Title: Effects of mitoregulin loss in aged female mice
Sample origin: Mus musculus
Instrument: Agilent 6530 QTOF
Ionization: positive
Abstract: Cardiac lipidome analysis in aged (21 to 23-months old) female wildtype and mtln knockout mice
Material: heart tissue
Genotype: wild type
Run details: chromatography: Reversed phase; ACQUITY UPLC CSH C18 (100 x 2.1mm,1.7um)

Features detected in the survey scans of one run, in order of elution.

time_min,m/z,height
10.53,664.458,1.8e3
10.55,695.705,4.1e3
10.55,852.650,2.9e3
10.55,656.586,1.9e3
10.55,1292.217,1.7e3
10.56,660.570,8.6e3
10.56,628.620,3.7e3
10.56,1266.198,2.2e3
10.56,594.583,2.2e3
10.56,629.611,1.7e3
10.56,693.714,1.7e3
10.57,681.689,2.0e3
10.61,1126.747,3.6e3
10.62,1196.825,3.5e3
10.62,1210.841,2.4e3
10.64,648.624,2.5e4
10.68,650.636,2.4e3
10.70,119.125,5.5e3
10.71,831.707,2.4e3
10.75,113.108,2.0e3
10.76,661.476,3.1e3
10.78,239.224,5.6e3
10.80,261.131,8.0e3
10.80,804.680,1.8e3
10.81,241.221,2.3e3
10.82,305.157,2.9e3
10.83,173.078,1.7e3
10.84,217.104,8.5e3
10.87,824.655,6.5e3
10.87,846.638,5.5e3
10.88,862.616,2.0e3
10.89,684.624,1.9e3
10.90,684.628,1.6e3
10.93,227.206,3.1e3
10.95,636.630,2.1e4
10.95,737.750,5.4e3
10.95,674.585,3.6e3
10.95,642.636,2.4e3
10.95,619.621,1.7e3
10.96,723.735,6.3e3
10.99,413.267,1.9e3
11.02,1028.794,2.2e3
11.03,1028.784,2.6e3
11.03,839.655,1.7e3
11.04,846.696,5.9e3
11.04,788.637,1.8e3
11.06,1126.746,1.8e4
11.06,1196.824,9.9e3
11.06,1210.839,6.8e3
11.06,842.697,4.5e3
11.06,662.645,2.2e3
11.06,492.405,2.0e3
11.06,994.822,1.7e3
11.06,613.572,1.6e3
11.07,817.030,9.2e3
11.07,843.722,7.3e3
11.07,197.081,6.4e3
11.07,872.710,6.0e3
11.07,344.228,4.6e3
11.07,884.745,3.3e3
11.07,841.660,2.1e3
11.08,239.149,1.4e4
11.08,797.643,5.7e3
11.08,897.753,2.7e3
11.08,887.615,2.6e3
11.08,502.320,2.4e3
11.08,969.520,2.2e3
11.08,811.609,1.6e3
11.09,300.202,7.0e3
11.09,792.560,3.1e3
11.09,896.748,2.6e3
11.10,283.175,4.7e3
11.10,681.485,2.4e3
11.10,284.178,1.6e3
11.12,642.604,3.5e3
11.13,100.112,1.9e3
11.17,211.193,3.6e3
11.17,124.087,1.6e3
11.22,225.209,7.6e3
11.23,413.267,1.7e3
11.25,242.284,2.8e3
11.25,681.627,2.7e3
11.25,760.765,2.5e3
11.25,746.750,2.4e3
11.26,659.644,3.7e3
11.26,305.157,2.9e3
11.26,241.221,2.3e3
11.30,1154.780,2.0e3
11.32,1611.002,3.2e3
11.32,1238.871,1.7e3
11.33,737.750,1.2e4
11.33,751.766,9.4e3
11.33,632.634,4.6e3
11.33,656.651,3.3e3
11.33,1224.855,2.2e3
11.34,688.604,4.9e3
11.42,331.160,9.4e3
11.42,239.224,6.0e3
11.42,828.650,5.1e3
11.42,849.582,1.7e3
11.44,261.131,7.9e3
11.45,317.145,1.7e4
11.46,332.164,1.7e3
11.49,816.633,1.7e3
11.59,502.320,1.7e3
11.60,1536.988,1.7e3
11.61,652.661,2.8e3
11.61,1512.989,2.2e3
11.62,1567.968,9.4e3
11.64,1545.980,1.9e4
11.64,839.669,6.2e3
11.64,1589.947,2.7e3
11.64,524.382,1.8e3
11.65,577.425,4.1e3
11.65,591.441,4.0e3
11.65,441.300,3.6e3
11.65,327.304,3.2e3
11.65,109.101,3.2e3
11.65,205.194,2.2e3
11.65,217.194,2.0e3
11.65,575.410,1.9e3
11.65,123.116,1.6e3
11.66,868.718,2.3e4
11.66,815.013,2.1e4
11.66,713.552,6.3e3
11.66,645.488,6.0e3
11.66,455.316,4.7e3
11.66,467.316,4.4e3
11.66,535.378,4.1e3
11.66,603.441,4.0e3
11.66,509.362,3.8e3
11.66,659.504,3.6e3
11.66,237.112,3.5e3
11.66,777.616,3.4e3
11.66,399.253,3.4e3
11.66,792.558,3.0e3
11.66,671.505,2.8e3
11.66,149.132,2.6e3
11.66,177.163,2.5e3
11.66,763.607,2.5e3
11.66,599.555,2.5e3
11.66,259.241,2.3e3
11.66,373.238,2.2e3
11.66,853.686,2.2e3
11.66,191.179,2.1e3
11.66,341.320,2.1e3
11.66,507.348,2.0e3
11.66,263.128,1.9e3
11.66,387.254,1.9e3
11.66,245.227,1.9e3
11.66,163.147,1.7e3
11.66,251.127,1.6e3
11.66,1596.256,1.6e3
11.67,894.734,1.2e4
11.67,1612.231,8.4e3
11.67,854.696,5.7e3
11.67,523.378,4.0e3
11.67,885.602,2.9e3
11.67,826.672,2.9e3
11.67,135.117,2.4e3
11.67,273.257,2.2e3
11.67,388.255,2.0e3
11.67,203.179,1.6e3
11.68,801.639,3.9e3
11.68,885.596,2.1e3
11.70,664.660,3.4e3
11.71,1613.013,2.5e3
11.72,1589.021,4.1e3
11.73,1154.777,9.3e3
11.74,1224.855,7.0e3
11.74,1238.871,4.3e3
11.78,305.157,2.4e3
11.80,225.209,6.9e3
11.81,331.161,7.8e3
11.81,211.193,3.5e3
11.84,1045.726,2.1e3
11.86,1040.771,5.1e3
11.86,1539.000,4.0e3
11.86,1464.986,2.7e3
11.86,1471.962,1.7e3
11.87,1488.988,6.8e3
11.89,1563.964,2.9e3
11.89,914.727,2.7e3
11.89,990.757,2.6e3
11.89,637.614,2.5e3
11.89,502.319,1.7e3
11.90,864.710,4.2e3
11.90,788.668,3.4e3
11.90,549.507,2.1e3
11.90,838.686,1.8e3
11.91,391.284,4.2e3
11.91,722.650,2.4e3
11.91,782.571,2.4e3
11.92,806.570,1.2e4
11.92,810.601,3.8e3
11.92,808.587,2.9e3
11.92,1503.984,2.8e3
11.92,760.587,2.5e3
11.92,786.602,1.9e3
11.92,654.638,1.8e3
11.92,816.688,1.6e3
11.93,892.720,7.6e3
11.93,1541.952,5.8e3
11.93,792.563,3.4e3
11.93,790.569,1.6e3
11.97,760.765,2.5e3
11.98,709.658,7.7e3
11.98,833.628,3.0e3
11.98,849.618,1.8e3
11.98,934.786,1.6e3
11.99,754.650,8.0e3
12.00,121.051,1.8e3
12.04,1565.021,2.4e4
12.04,1541.021,2.1e4
12.04,966.756,1.8e4
12.04,971.711,6.9e3
12.04,1547.991,4.9e3
12.04,1036.834,4.0e3
12.04,1569.978,3.5e3
12.04,1545.976,2.6e3
12.04,1050.848,1.9e3
12.04,973.739,1.7e3
12.04,1032.823,1.7e3
12.05,1523.992,3.8e3
12.05,987.686,2.9e3
12.05,1414.972,2.0e3
12.05,845.665,2.0e3
12.05,895.690,1.8e3
12.05,678.676,1.6e3
12.07,706.671,3.5e3
12.07,1021.729,3.2e3
12.09,1016.772,7.3e3
12.09,1042.788,6.1e3
12.09,711.629,2.7e3
12.09,895.700,1.9e3
12.09,515.424,1.8e3
12.09,241.221,1.6e3
12.10,1491.005,1.2e4
12.10,1047.744,2.4e3
12.10,712.641,2.3e3
12.11,867.604,2.1e3
12.11,1494.012,2.0e3
12.11,501.408,1.9e3
12.12,1440.989,1.1e4
12.12,910.765,5.3e3
12.12,921.699,4.6e3
12.12,1591.033,2.3e3
12.12,869.668,1.8e3
12.13,916.741,1.3e4
12.13,940.741,4.7e3
12.13,937.677,1.7e3
12.15,865.712,3.4e3
12.15,1423.961,2.0e3
12.15,1000.835,1.8e3
12.16,890.724,6.3e3
12.16,986.819,2.7e3
12.16,964.810,2.3e3
12.16,909.745,1.7e3
12.19,764.670,4.2e3
12.19,599.504,1.7e3
12.21,1471.964,2.6e4
12.21,808.649,4.9e3
12.21,1455.983,2.5e3
12.21,834.734,1.9e3
12.21,960.803,1.8e3
12.22,1012.833,9.1e3
12.22,1493.962,5.7e3
12.23,947.712,7.9e3
12.23,1026.848,4.5e3
12.23,963.685,3.0e3
12.23,1002.811,2.3e3
12.24,790.691,5.6e3
12.24,781.648,3.9e3
12.24,782.637,2.6e3
12.24,988.798,2.4e3
12.24,860.761,2.1e3
12.24,803.642,2.1e3
12.24,819.611,1.9e3
12.24,901.684,1.7e3
12.25,980.780,1.7e3
12.26,997.728,2.1e4
12.26,1013.701,8.8e3
12.28,1062.849,1.9e4
12.28,1076.864,9.3e3
12.28,1048.832,2.4e3
12.28,1074.849,2.0e3
12.29,1020.797,7.3e3
12.29,756.691,3.6e3
12.30,1497.005,2.4e3
12.30,864.734,1.6e3
12.31,866.725,1.2e4
12.31,1497.978,4.7e3
12.31,1042.790,3.7e3
12.31,1114.873,1.7e3
12.32,1521.982,2.5e4
12.32,1475.991,8.0e3
12.32,1044.802,6.1e3
12.32,782.574,2.2e3
12.32,937.800,2.2e3
12.32,950.809,2.0e3
12.32,904.741,1.6e3
12.34,816.708,1.9e4
12.34,900.800,2.6e3
12.34,1088.865,2.5e3
12.34,1505.996,2.2e3
12.35,1018.787,1.4e4
12.35,886.782,5.2e3
12.35,808.583,2.4e3
12.35,976.838,2.1e3
12.36,890.755,4.9e3
12.36,960.837,2.6e3
12.36,1565.969,1.8e3
12.36,837.630,1.6e3
12.38,1526.005,4.2e3
12.38,821.664,2.8e3
12.38,1547.991,2.4e3
12.39,1543.037,2.0e4
12.39,840.707,5.1e3
12.41,1023.749,2.5e3
12.41,845.682,1.9e3
12.42,1568.030,2.2e3
12.43,947.750,4.4e3
12.43,915.709,2.2e3
12.43,898.732,2.1e3
12.44,939.686,1.1e4
12.44,847.679,5.5e3
12.44,950.745,4.7e3
12.44,863.662,2.7e3
12.44,871.689,2.7e3
12.44,318.148,1.9e3
12.44,890.769,1.9e3
12.44,980.816,1.6e3
12.44,304.133,1.6e3
12.45,923.711,2.4e4
12.45,1004.847,2.3e3
12.48,854.725,1.9e3
12.49,1416.989,1.9e3
12.50,989.701,1.4e4
12.50,1038.849,1.3e4
12.50,303.129,1.2e4
12.50,1015.716,1.0e4
12.50,1064.864,9.9e3
12.50,1052.864,7.8e3
12.50,1050.843,2.7e3
12.50,992.734,2.0e3
12.51,1078.880,6.4e3
12.51,901.652,4.0e3
12.51,926.808,3.1e3
12.52,886.684,6.7e3
12.54,873.696,1.5e4
12.54,898.708,8.6e3
12.54,889.671,5.7e3
12.54,947.727,4.8e3
12.54,913.672,4.5e3
12.54,1049.764,2.1e3
12.55,938.817,1.5e4
12.55,1044.803,9.6e3
12.55,953.835,5.3e3
12.55,1024.826,2.5e3
12.55,132.139,1.6e3
12.55,1447.964,1.6e3
12.56,942.756,2.5e4
12.56,1443.007,1.5e4
12.56,706.651,4.7e3
12.56,1018.789,3.6e3
12.56,765.095,3.4e3
12.56,1425.979,3.2e3
12.56,409.383,1.8e3
12.57,842.724,2.0e4
12.58,976.830,7.6e3
12.58,623.004,6.4e3
12.58,913.781,3.6e3
12.58,1244.997,3.1e3
12.58,960.797,1.7e3
12.60,912.792,6.2e3
12.60,904.743,1.8e3
12.60,982.827,1.7e3
12.61,978.849,2.3e4
12.61,988.834,1.8e4
12.61,915.685,1.1e4
12.61,1002.844,1.1e4
12.61,1458.000,2.7e3
12.61,830.726,1.9e3
12.62,715.707,1.6e3
12.63,1020.803,1.5e4
12.63,1481.006,2.0e3
12.64,961.819,1.6e4
12.66,481.415,6.8e3
12.66,932.771,5.4e3
12.66,388.255,2.0e3
12.67,938.806,5.0e3
12.67,1200.894,2.9e3
12.67,986.810,2.2e3
12.68,908.750,1.4e4
12.68,936.782,1.0e4
12.68,197.081,7.5e3
12.68,1026.843,5.2e3
12.69,901.658,1.1e4
12.69,1478.009,9.4e3
12.69,1000.826,6.8e3
